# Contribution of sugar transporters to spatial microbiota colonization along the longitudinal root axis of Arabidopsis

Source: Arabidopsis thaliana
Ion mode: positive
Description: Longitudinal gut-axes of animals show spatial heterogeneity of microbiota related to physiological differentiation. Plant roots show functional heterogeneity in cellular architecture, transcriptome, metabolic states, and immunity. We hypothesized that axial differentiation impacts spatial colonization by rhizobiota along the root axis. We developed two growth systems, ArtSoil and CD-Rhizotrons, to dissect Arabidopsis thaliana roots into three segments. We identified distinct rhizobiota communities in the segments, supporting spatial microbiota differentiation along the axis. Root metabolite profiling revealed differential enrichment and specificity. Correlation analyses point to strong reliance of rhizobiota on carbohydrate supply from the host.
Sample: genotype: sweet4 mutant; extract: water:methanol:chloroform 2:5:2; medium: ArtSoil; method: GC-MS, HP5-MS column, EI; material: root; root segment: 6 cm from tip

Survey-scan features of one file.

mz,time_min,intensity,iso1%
104.0,10.08,2.1e3,-
217.0,10.10,1.3e3,-
89.0,10.11,1.3e3,-
143.0,10.13,3.4e3,-
141.1,10.13,2.2e3,-
159.0,10.13,1.4e3,-
97.1,10.14,2.2e3,-
88.0,10.14,1.9e3,-
103.0,10.14,5.0e3,-
219.1,10.15,2.1e3,-
229.0,10.15,1.6e3,-
114.1,10.17,6.2e3,-
72.1,10.17,5.2e3,-
189.0,10.19,1.6e3,-
140.0,10.20,1.6e3,-
299.0,10.20,1.4e3,-
373.1,10.21,7.8e3,36
185.1,10.21,1.9e3,-
129.1,10.21,2.8e3,-
234.1,10.22,3.3e3,22
100.0,10.22,3.1e3,-
146.1,10.22,3.1e3,-
118.0,10.22,2.7e3,-
202.0,10.22,2.7e3,22
70.0,10.22,2.6e3,-
144.0,10.22,2.3e3,-
60.9,10.22,2.2e3,-
220.0,10.22,1.8e3,-
159.0,10.22,1.8e3,-
119.0,10.22,1.6e3,-
113.0,10.22,1.5e3,-
245.0,10.22,6.1e3,26
262.0,10.22,1.8e3,-
128.0,10.22,1.5e3,-
102.0,10.24,3.3e3,-
125.0,10.24,1.9e3,-
218.0,10.24,2.0e3,-
228.0,10.26,3.2e3,18
174.1,10.29,1.2e4,-
248.1,10.29,1.1e4,27
